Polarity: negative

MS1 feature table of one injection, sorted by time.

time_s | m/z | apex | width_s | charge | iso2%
952 | 708.462 | 3.9e1 | 6 | - | -
952 | 741.464 | 2.9e1 | 4 | - | -
952 | 1105.855 | 2.5e1 | 4 | - | -
952 | 172.872 | 1.3e1 | 4 | - | -
953 | 759.625 | 1.5e1 | 8 | - | -
953 | 141.923 | 1.1e1 | 4 | - | -
953 | 697.478 | 3.6e1 | 4 | - | -
953 | 368.975 | 1.1e1 | 5 | - | -
954 | 805.609 | 3.6e1 | 5 | - | -
954 | 485.282 | 4.1e1 | 8 | - | -
955 | 479.362 | 2.0e1 | 5 | - | -
955 | 201.860 | 3.7e1 | 5 | - | -
955 | 1133.860 | 3.3e1 | 13 | - | -
955 | 710.474 | 1.7e1 | 5 | - | -
955 | 213.864 | 8.1e0 | 5 | - | -
956 | 118.932 | 2.4e1 | 3 | - | -
956 | 451.330 | 4.5e1 | 4 | - | -
956 | 980.798 | 2.8e1 | 4 | - | -
956 | 274.786 | 2.4e1 | 4 | - | -
956 | 381.279 | 2.1e1 | 5 | - | -
956 | 234.824 | 1.8e1 | 3 | - | -
956 | 655.418 | 1.7e1 | 4 | - | -
956 | 383.703 | 1.6e1 | 6 | - | -
956 | 263.165 | 1.4e1 | 8 | - | -
956 | 637.126 | 1.2e1 | 5 | - | -
957 | 197.857 | 1.8e1 | 4 | - | -
957 | 807.608 | 1.6e1 | 4 | - | -
957 | 185.864 | 1.2e1 | 5 | - | -
957 | 655.520 | 9.5e0 | 5 | - | -
957 | 697.490 | 3.0e1 | 5 | - | -
958 | 805.616 | 4.4e1 | 4 | - | -
958 | 1120.846 | 3.0e1 | 8 | - | -
958 | 376.715 | 1.0e1 | 4 | - | -
958 | 713.171 | 2.8e1 | 8 | - | -
959 | 741.463 | 1.8e1 | 7 | - | -
959 | 499.371 | 1.8e1 | 6 | - | -
959 | 816.501 | 2.1e1 | 3 | - | -
960 | 684.476 | 4.6e1 | 5 | - | -
960 | 118.929 | 2.6e1 | 3 | - | -
960 | 466.334 | 1.8e1 | 7 | - | -
